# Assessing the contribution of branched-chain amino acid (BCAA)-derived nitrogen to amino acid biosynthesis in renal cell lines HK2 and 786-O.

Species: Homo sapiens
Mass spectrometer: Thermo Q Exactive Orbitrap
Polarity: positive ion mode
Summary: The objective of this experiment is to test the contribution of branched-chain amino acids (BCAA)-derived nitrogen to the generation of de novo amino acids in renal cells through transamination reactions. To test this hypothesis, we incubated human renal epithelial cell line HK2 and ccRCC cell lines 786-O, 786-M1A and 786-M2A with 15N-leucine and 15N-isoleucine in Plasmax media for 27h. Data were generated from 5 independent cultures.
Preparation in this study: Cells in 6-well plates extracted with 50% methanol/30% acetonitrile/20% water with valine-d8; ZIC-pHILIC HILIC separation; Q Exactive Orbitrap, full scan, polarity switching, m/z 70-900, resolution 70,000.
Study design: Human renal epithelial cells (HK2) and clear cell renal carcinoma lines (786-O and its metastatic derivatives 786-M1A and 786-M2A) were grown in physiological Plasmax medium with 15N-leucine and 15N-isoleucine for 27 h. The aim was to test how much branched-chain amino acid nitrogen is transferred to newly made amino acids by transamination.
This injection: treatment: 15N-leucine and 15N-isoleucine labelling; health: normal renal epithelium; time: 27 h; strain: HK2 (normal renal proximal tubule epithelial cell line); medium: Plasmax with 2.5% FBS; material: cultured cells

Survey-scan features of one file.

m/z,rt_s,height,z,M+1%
82.052,453,1.6e5,-,-
300.201,453,1.5e5,-,-
364.341,453,1.5e5,-,-
164.135,453,1.1e5,-,-
87.044,453,1.0e5,-,-
85.051,453,8.9e4,-,-
442.069,453,8.7e4,-,-
162.106,454,1.1e6,-,-
217.106,454,4.9e5,-,-
270.957,454,2.6e5,-,-
444.067,454,1.1e5,-,-
246.132,454,9.6e4,-,-
116.106,455,1.1e5,-,-
272.954,455,1.1e5,-,-
240.141,457,7.1e5,-,-
147.022,457,1.8e5,-,-
165.113,457,1.6e5,-,-
540.445,457,1.3e5,-,-
144.101,458,7.8e5,1,9
98.984,458,7.0e5,-,-
419.314,458,9.8e4,-,-
112.050,458,9.3e4,-,-
166.049,458,8.7e4,-,-
213.159,458,8.6e4,-,-
276.195,459,6.2e5,-,-
162.134,459,4.3e5,-,-
162.057,459,1.6e5,-,-
198.112,459,1.3e5,-,-
142.116,459,1.2e5,-,-
188.127,459,9.0e4,-,-
146.026,459,8.8e4,-,-
226.179,459,8.8e4,-,-
100.075,460,2.9e5,-,-
343.204,460,9.8e4,-,-
162.106,462,4.6e5,-,-
145.097,462,2.7e5,-,-
298.096,462,2.2e5,-,-
80.049,462,1.4e5,-,-
434.064,462,1.0e5,-,-
81.044,463,2.1e5,-,-
